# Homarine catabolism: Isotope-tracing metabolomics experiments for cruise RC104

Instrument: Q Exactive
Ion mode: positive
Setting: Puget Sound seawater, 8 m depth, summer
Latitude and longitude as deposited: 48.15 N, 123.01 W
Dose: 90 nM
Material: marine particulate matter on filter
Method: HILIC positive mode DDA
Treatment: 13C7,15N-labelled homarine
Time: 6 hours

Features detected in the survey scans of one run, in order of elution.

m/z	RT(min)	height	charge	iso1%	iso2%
737.038	10.24	1.0e4	-	-	-
149.082	10.24	8.5e3	-	-	-
181.163	10.24	7.7e3	-	-	-
219.047	10.24	7.7e3	-	-	-
101.035	10.24	7.5e3	-	-	-
96.045	10.24	7.1e3	-	-	-
142.007	10.24	7.0e3	-	-	-
135.076	10.26	2.3e4	-	-	-
206.102	10.26	1.1e4	-	-	-
128.057	10.26	9.0e3	-	-	-
199.169	10.26	7.2e3	-	-	-
289.175	10.26	7.1e3	-	-	-
63.027	10.29	5.6e4	-	-	-
135.077	10.29	1.9e4	-	-	-
95.049	10.31	2.9e4	-	-	-
160.133	10.31	2.7e4	-	-	-
712.030	10.31	7.3e3	-	-	-
115.095	10.31	7.2e3	-	-	-
170.027	10.31	6.2e3	-	-	-
100.040	10.33	5.9e4	-	-	-
193.089	10.33	2.4e4	-	-	-
71.038	10.33	2.0e4	-	-	-
357.285	10.33	1.7e4	-	-	-
174.112	10.33	1.3e4	-	-	-
153.984	10.35	1.0e4	-	-	-
199.053	10.35	6.4e3	-	-	-
88.040	10.35	6.3e3	-	-	-
130.063	10.38	4.0e4	-	-	-
101.071	10.38	2.2e4	-	-	-
112.089	10.38	1.6e4	-	-	-
90.061	10.38	1.5e4	-	-	-
574.034	10.38	1.3e4	-	-	-
720.019	10.40	3.8e4	-	-	-
242.222	10.40	1.3e4	-	-	-
128.118	10.40	1.3e4	-	-	-
724.012	10.40	1.1e4	-	-	-
112.062	10.40	7.6e3	-	-	-
98.060	10.42	2.2e4	-	-	-
157.170	10.42	1.3e4	-	-	-
256.263	10.42	9.7e3	-	-	-
207.072	10.42	9.6e3	-	-	-
188.092	10.42	8.4e3	-	-	-
95.086	10.42	8.4e3	-	-	-
341.008	10.42	7.4e3	-	-	-
717.541	10.42	6.3e3	-	-	-
716.025	10.44	3.8e4	-	-	-
714.028	10.44	2.3e4	-	-	-
664.056	10.44	1.1e4	-	-	-
162.089	10.44	9.7e3	-	-	-
130.134	10.44	9.2e3	-	-	-
77.039	10.44	8.7e3	-	-	-
126.103	10.44	7.1e3	-	-	-
116.985	10.44	7.0e3	-	-	-
144.065	10.46	4.9e4	-	-	-
722.015	10.46	2.0e4	-	-	-
555.554	10.46	1.6e4	-	-	-
186.185	10.46	9.4e3	-	-	-
130.050	10.48	1.8e4	-	-	-
60.045	10.51	5.9e4	-	-	-
105.090	10.51	1.8e4	-	-	-
131.081	10.51	1.2e4	-	-	-
98.072	10.51	1.0e4	-	-	-
536.165	10.51	9.5e3	-	-	-
195.122	10.51	9.3e3	-	-	-
84.058	10.53	3.8e4	-	-	-
112.089	10.53	1.3e4	-	-	-
137.107	10.53	6.7e3	-	-	-
723.051	10.55	5.4e4	-	-	-
554.555	10.55	3.2e4	-	-	-
873.573	10.55	2.0e4	-	-	-
711.567	10.55	1.9e4	-	-	-
247.165	10.55	1.1e4	-	-	-
197.010	10.55	8.4e3	-	-	-
219.047	10.55	7.9e3	-	-	-
178.040	10.55	7.0e3	-	-	-
395.047	10.57	6.2e4	-	-	-
417.554	10.57	5.3e4	-	-	-
420.550	10.57	5.1e4	-	-	-
337.051	10.57	5.0e4	-	-	-
312.547	10.57	4.9e4	-	-	-
88.064	10.57	3.4e4	-	-	-
714.563	10.57	3.2e4	-	-	-
551.560	10.57	2.9e4	-	-	-
366.548	10.57	2.7e4	-	-	-
392.051	10.57	2.6e4	-	-	-
367.547	10.57	2.3e4	-	-	-
472.555	10.57	1.9e4	-	-	-
232.044	10.57	1.9e4	-	-	-
823.066	10.57	1.8e4	-	-	-
875.570	10.57	1.7e4	1	54	38
368.495	10.57	1.7e4	-	-	-
230.046	10.57	1.5e4	-	-	-
505.048	10.57	1.2e4	-	-	-
151.042	10.57	1.2e4	-	-	-
117.066	10.57	1.1e4	-	-	-
871.575	10.57	1.1e4	-	-	-
234.041	10.57	1.1e4	-	-	-
717.559	10.57	9.0e3	-	-	-
556.534	10.57	8.9e3	-	-	-
134.096	10.57	8.2e3	-	-	-
578.561	10.57	6.7e3	-	-	-
608.058	10.60	5.4e4	-	-	-
557.052	10.60	5.2e4	-	-	-
870.079	10.60	4.8e4	-	-	-
609.056	10.60	4.6e4	-	-	-
718.021	10.60	4.5e4	-	-	-
310.550	10.60	3.4e4	-	-	-
660.063	10.60	3.3e4	-	-	-
495.062	10.60	2.8e4	-	-	-
817.075	10.60	1.9e4	-	-	-
108.039	10.60	1.4e4	-	-	-
611.053	10.60	1.3e4	-	-	-
367.497	10.60	1.3e4	-	-	-
345.002	10.60	1.2e4	-	-	-
145.097	10.60	1.0e4	-	-	-
556.553	10.60	1.0e4	-	-	-
579.559	10.60	9.9e3	-	-	-
145.053	10.60	9.7e3	-	-	-
187.984	10.60	8.6e3	-	-	-
300.165	10.60	7.2e3	-	-	-
567.073	10.60	6.3e3	-	-	-
311.548	10.62	4.9e4	-	-	-
81.045	10.62	4.2e4	-	-	-
365.550	10.62	3.7e4	-	-	-
658.065	10.62	3.3e4	-	-	-
421.548	10.62	3.2e4	1	46	-
743.095	10.62	2.5e4	-	-	-
662.059	10.62	2.5e4	-	-	-
471.556	10.62	1.8e4	-	-	-
872.574	10.62	1.8e4	-	-	-
392.287	10.62	1.1e4	-	-	-
602.067	10.62	9.7e3	-	-	-
206.102	10.62	8.2e3	-	-	-
600.019	10.62	7.6e3	-	-	-
447.051	10.64	6.2e4	-	-	-
877.068	10.64	4.8e4	1	54	-
94.546	10.64	3.7e4	-	-	-
141.067	10.64	1.5e4	-	-	-
473.553	10.64	1.3e4	-	-	-
213.094	10.64	1.1e4	-	-	-
606.560	10.64	1.0e4	-	-	-
256.165	10.64	9.1e3	-	-	-
173.081	10.64	8.9e3	-	-	-
207.072	10.64	8.5e3	-	-	-
187.126	10.64	6.1e3	-	-	-
450.047	10.66	5.0e4	-	-	-
389.056	10.66	4.9e4	-	-	-
272.134	10.66	3.7e4	-	-	-
503.050	10.66	3.7e4	-	-	-
289.041	10.66	3.2e4	-	-	-
94.547	10.66	2.8e4	-	-	-
364.551	10.66	2.6e4	-	-	-
329.134	10.66	2.2e4	-	-	-
869.079	10.66	1.9e4	-	-	-
168.954	10.66	1.5e4	-	-	-
452.044	10.66	1.4e4	-	-	-
255.107	10.66	1.2e4	-	-	-
73.035	10.66	1.1e4	-	-	-
309.551	10.66	9.7e3	-	-	-
446.552	10.66	8.7e3	-	-	-
180.037	10.66	7.8e3	-	-	-
95.086	10.66	7.0e3	-	-	-
86.074	10.66	6.8e3	-	-	-
549.064	10.69	4.3e4	-	-	-
394.048	10.69	2.2e4	-	-	-
363.553	10.69	1.9e4	-	-	-
314.544	10.69	1.8e4	-	-	-
737.103	10.69	1.5e4	-	-	-
390.054	10.69	1.2e4	-	-	-
825.063	10.69	1.1e4	-	-	-
525.557	10.69	1.1e4	-	-	-
230.084	10.69	8.0e3	-	-	-
94.053	10.69	6.6e3	-	-	-
553.557	10.71	3.3e4	-	-	-
552.558	10.71	3.2e4	-	-	-
713.565	10.71	2.9e4	-	-	-
416.556	10.71	2.6e4	-	-	-
739.100	10.71	2.1e4	-	-	-
558.050	10.71	2.1e4	-	-	-
874.572	10.71	2.0e4	-	-	-
879.065	10.71	1.2e4	-	-	-
127.087	10.71	8.0e3	-	-	-
194.070	10.71	8.0e3	-	-	-
228.207	10.71	7.5e3	-	-	-
741.097	10.73	2.5e4	-	-	-
397.044	10.73	2.2e4	-	-	-
656.068	10.73	1.8e4	-	-	-
147.068	10.73	1.3e4	-	-	-
135.101	10.73	9.7e3	-	-	-
722.051	10.74	1.2e4	-	-	-
181.999	10.74	1.0e4	-	-	-
470.557	10.74	1.0e4	-	-	-
60.067	10.74	8.4e3	-	-	-
526.555	10.74	8.0e3	-	-	-
654.072	10.74	7.3e3	-	-	-
197.964	10.74	7.3e3	-	-	-
341.045	10.77	4.6e4	-	-	-
313.545	10.77	3.9e4	-	-	-
603.065	10.77	3.2e4	-	-	-
819.072	10.77	2.5e4	-	-	-
